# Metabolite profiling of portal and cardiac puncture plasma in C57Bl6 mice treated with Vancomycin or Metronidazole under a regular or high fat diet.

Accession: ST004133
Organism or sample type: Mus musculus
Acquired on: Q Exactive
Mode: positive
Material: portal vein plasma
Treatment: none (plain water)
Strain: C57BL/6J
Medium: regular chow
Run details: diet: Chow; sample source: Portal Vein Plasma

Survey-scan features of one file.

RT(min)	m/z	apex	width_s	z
1.88	109.064	3.2e5	2	-
1.88	111.043	3.1e5	3	-
1.88	333.188	2.8e5	3	-
1.88	538.215	2.8e5	3	-
1.88	419.224	2.8e5	2	-
1.88	373.219	2.3e5	2	-
1.88	265.998	2.0e5	3	-
1.88	240.122	1.8e5	2	-
1.88	256.116	1.5e6	3	1
1.88	285.167	1.4e6	6	1
1.88	244.153	1.2e6	4	1
1.88	224.090	1.0e6	2	-
1.88	350.324	8.7e5	3	-
1.88	267.118	8.1e5	3	-
1.88	121.064	5.4e5	3	-
1.88	243.194	5.3e5	4	-
1.88	191.163	5.0e5	3	-
1.88	181.085	4.4e5	3	-
1.88	282.028	4.0e5	3	-
1.88	333.297	3.8e5	3	-
1.88	571.083	3.6e5	2	-
1.88	459.256	3.4e5	3	-
1.88	71.794	3.1e5	2	-
1.88	86.096	2.9e5	3	-
1.88	220.059	2.9e5	1	-
1.88	332.240	2.7e5	3	-
1.88	657.250	2.7e5	5	-
1.88	573.098	2.6e5	2	-
1.88	219.100	2.3e5	2	-
1.88	344.277	1.8e5	2	-
1.88	89.059	1.7e5	2	-
1.89	141.054	1.7e6	3	-
1.89	113.059	1.3e6	4	-
1.89	325.116	1.1e6	5	1
1.89	137.095	6.0e5	10	-
1.89	501.303	4.9e5	2	-
1.89	226.106	4.2e5	2	-
1.89	359.157	3.8e5	3	-
1.89	251.162	3.2e5	6	-
1.89	441.245	2.7e5	3	-
1.89	440.309	2.7e5	3	-
1.89	415.266	2.5e5	2	-
1.89	223.975	2.3e5	3	-
1.89	95.048	2.1e5	2	-
1.89	323.083	2.1e5	2	-
1.89	639.842	1.7e5	2	-
1.89	352.318	9.4e5	2	1
1.89	149.059	6.4e5	3	-
1.89	261.204	6.0e5	3	-
1.89	249.204	5.9e5	3	-
1.89	258.205	4.9e5	4	-
1.89	211.095	4.4e5	5	-
1.89	494.189	3.9e5	3	-
1.89	214.106	3.7e5	5	-
1.89	575.114	2.9e5	2	-
1.89	93.069	2.3e5	2	-
1.89	387.235	2.1e5	3	-
1.90	336.308	2.0e6	2	1
1.90	225.111	1.9e6	3	1
1.90	243.121	1.6e6	4	1
1.90	158.153	1.5e6	2	-
1.90	422.287	1.4e6	2	1
1.90	361.173	1.2e6	3	1
1.90	319.282	1.1e6	2	-
1.90	100.075	6.5e5	3	-
1.90	256.262	6.4e5	2	-
1.90	170.117	4.4e5	3	-
1.90	295.012	3.4e5	2	-
1.90	303.178	3.4e5	4	-
1.90	297.204	2.8e5	2	-
1.90	130.060	2.6e5	3	-
1.90	389.131	2.5e5	5	-
1.90	159.957	1.8e5	4	-
1.90	343.163	1.8e5	2	-
1.90	260.148	8.7e5	2	-
1.90	393.163	7.7e5	2	-
1.90	172.132	5.9e5	6	-
1.90	408.308	5.7e5	3	-
1.90	358.146	4.1e5	3	-
1.90	401.250	4.0e5	1	-
1.90	127.111	3.6e5	2	-
1.90	157.121	3.3e5	2	-
1.90	403.147	3.2e5	2	-
1.90	473.271	2.8e5	3	-
1.90	508.205	2.7e5	2	-
1.90	149.095	2.5e5	4	-
1.90	427.230	2.3e5	2	-
1.90	345.225	2.0e5	1	-
1.90	188.070	1.9e5	2	-
1.90	403.193	1.7e5	1	-
1.91	232.153	1.6e6	2	-
1.91	209.077	1.2e6	2	-
1.91	346.166	8.2e5	2	-
1.91	313.160	6.8e5	2	-
1.91	219.121	5.0e5	4	-
1.91	258.168	5.0e5	2	-
1.91	273.183	4.7e5	2	-
1.91	79.054	3.9e5	3	-
1.91	283.105	2.0e5	2	-
1.91	347.121	1.9e5	3	-
1.91	95.085	1.4e6	2	-
1.91	105.069	9.1e5	2	-
1.91	81.069	8.0e5	2	-
1.91	224.036	7.6e5	2	-
1.91	133.064	4.3e5	2	-
1.91	359.203	3.7e5	4	-
1.91	494.226	2.7e5	2	-
1.91	641.254	2.0e5	2	-
1.91	200.091	1.9e5	3	-
1.91	413.214	1.8e5	3	-
1.92	195.101	1.3e6	2	-
1.92	177.090	1.0e6	2	-
1.92	414.171	9.8e5	2	-
1.92	283.188	8.2e5	3	-
1.92	257.137	7.5e5	4	-
1.92	432.182	7.3e5	2	-
1.92	336.323	7.1e5	2	-
1.92	125.059	7.0e5	2	-
1.92	394.350	6.3e5	2	1
1.92	118.064	6.0e5	11	-
1.92	191.106	5.3e5	2	-
1.92	233.173	3.9e5	2	-
1.92	540.231	3.4e5	2	-
1.92	190.122	2.9e5	1	-
1.92	215.163	2.6e5	3	-
1.92	299.145	2.5e5	2	-
1.92	109.064	2.5e5	1	-
1.92	229.106	2.0e5	3	-
1.92	221.152	1.7e5	3	-
1.92	233.109	1.6e5	2	-
1.92	277.163	2.1e6	2	1
1.92	248.147	9.2e5	5	-
1.92	294.189	9.1e5	2	-
1.92	166.085	8.2e5	3	-
1.92	408.365	7.1e5	2	-
1.92	139.075	6.8e5	3	-
1.92	708.445	6.1e5	2	1
1.92	347.157	4.9e5	3	-
1.92	247.189	4.2e5	2	-
1.92	422.381	4.1e5	2	-
1.92	345.142	3.7e5	1	-
1.92	152.070	3.6e5	8	-
1.92	97.064	3.2e5	3	-
1.92	181.121	3.1e5	3	-
1.92	210.111	3.0e5	3	-
1.92	386.140	2.5e5	3	-
1.92	229.178	2.3e5	2	-
1.92	279.091	2.3e5	2	-
1.92	345.188	2.2e5	2	-
1.92	405.126	2.1e5	2	-
1.92	363.308	2.0e5	2	-
1.92	101.059	1.9e5	3	-
1.92	526.215	1.9e5	3	-
1.93	615.428	2.4e6	2	1
1.93	256.225	7.4e5	2	-
1.93	380.334	7.3e5	2	1
1.93	280.173	5.9e5	2	-
1.93	167.069	5.3e5	8	-
1.93	212.091	5.1e5	5	-
1.93	253.118	4.7e5	2	-
1.93	605.314	4.6e5	2	-
1.93	198.111	4.2e5	2	-
1.93	438.376	4.1e5	2	-
1.93	799.564	3.0e5	2	-
1.93	205.106	3.0e5	2	-
1.93	452.391	2.8e5	2	-
1.93	313.116	2.3e5	2	-
1.93	363.152	1.9e5	3	-
1.93	283.142	1.7e5	2	-
1.93	363.217	1.6e5	2	-
1.93	333.142	2.6e6	2	1
1.93	244.189	2.2e6	3	1
1.93	498.285	2.0e6	2	1
1.93	226.179	1.8e6	3	1
1.93	289.162	1.3e6	2	1
1.93	668.454	1.2e6	2	1
1.93	211.168	1.1e6	2	-
1.93	198.075	1.0e6	2	-
1.93	234.132	1.0e6	2	-
1.93	402.085	9.7e5	2	-
1.93	76.271	9.0e5	2	-
1.93	220.117	7.5e5	5	-
1.93	755.553	6.8e5	2	1
1.93	784.658	5.2e5	2	1
1.93	387.250	4.5e5	2	1
1.93	359.121	4.5e5	2	-
1.93	700.566	4.3e5	2	1
1.93	212.163	3.9e5	3	-
1.93	462.264	3.3e5	2	-
1.93	306.189	2.9e5	3	-
1.93	738.526	2.8e5	2	1
1.93	511.346	2.8e5	2	-
1.93	369.240	2.7e5	2	-
1.93	782.642	2.7e5	1	-
1.93	482.402	2.5e5	2	-
1.93	344.150	2.4e5	2	-
1.93	76.382	2.2e5	2	-
1.93	256.189	2.0e5	3	-
1.93	235.152	1.9e5	2	-
1.93	344.094	1.8e5	2	-
